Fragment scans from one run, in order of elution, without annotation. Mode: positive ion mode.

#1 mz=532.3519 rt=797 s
319.1083 4
375.1710 100
431.2336 79
487.2959 27
532.3528 5

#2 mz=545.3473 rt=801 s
266.0807 87
290.9663 19
313.0810 22
447.2835 30
482.2301 19
484.8434 21
526.6246 98
527.2551 100
528.2759 70
536.8587 34

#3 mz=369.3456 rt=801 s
122.8751 5
149.0452 7
181.0257 13
208.0724 4
279.2300 5
296.2531 10
326.0995 4
327.0772 100
340.2883 4
369.3467 6

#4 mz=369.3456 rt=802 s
147.1216 10
257.1809 10
281.0731 24
296.2887 80
303.2659 7
309.1129 7
323.9565 9
327.1576 100
351.1893 15
352.2053 18

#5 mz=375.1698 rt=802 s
263.0461 100
319.1087 89
375.1711 21

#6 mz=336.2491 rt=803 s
130.0922 2
151.1755 24
168.0801 4
179.1349 3
180.1528 41
182.1140 3
206.0399 100
206.9880 3
318.2975 32
319.3128 3

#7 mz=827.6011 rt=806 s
116.1535 2
300.9947 2
319.2720 3
341.2552 25
509.2716 6
531.2594 60
532.2623 100
750.3036 2
797.7328 2
825.8186 3

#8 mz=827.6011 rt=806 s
319.3082 3
341.2572 25
511.7795 2
531.3303 53
532.2841 100
792.5597 4
809.3978 7
810.6907 5

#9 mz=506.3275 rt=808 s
108.0440 7
231.8514 3
320.1103 8
375.1715 10
376.1736 69
377.1768 100
432.2361 19
433.2389 64
433.8543 3
489.2992 15

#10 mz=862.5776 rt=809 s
532.3048 10
565.2432 8
567.4077 13
655.6066 30
677.5781 65
685.5759 8
725.9474 9
764.1010 8
775.6146 100
844.5950 27

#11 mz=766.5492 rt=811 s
319.1084 10
375.1709 100
431.2334 37
487.2959 5

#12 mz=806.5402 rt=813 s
184.0523 10
320.3226 50
321.0490 12
509.2380 98
548.4462 9
621.6246 12
701.3781 11
719.5123 8
788.4865 100
789.4613 40

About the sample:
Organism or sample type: Mus musculus
MS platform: LTQ Orbitrap Velos
Study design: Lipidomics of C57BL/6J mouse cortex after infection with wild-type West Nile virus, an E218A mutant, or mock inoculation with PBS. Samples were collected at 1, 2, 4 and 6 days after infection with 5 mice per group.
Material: brain cortex
Treatment: mock (PBS)
Time: 6 days
Extract: MPLEx chloroform/methanol, lipid phase
Strain: C57BL/6J
Method: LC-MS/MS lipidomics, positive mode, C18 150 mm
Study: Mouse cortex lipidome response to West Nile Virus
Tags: omics, lipidomics, WNV
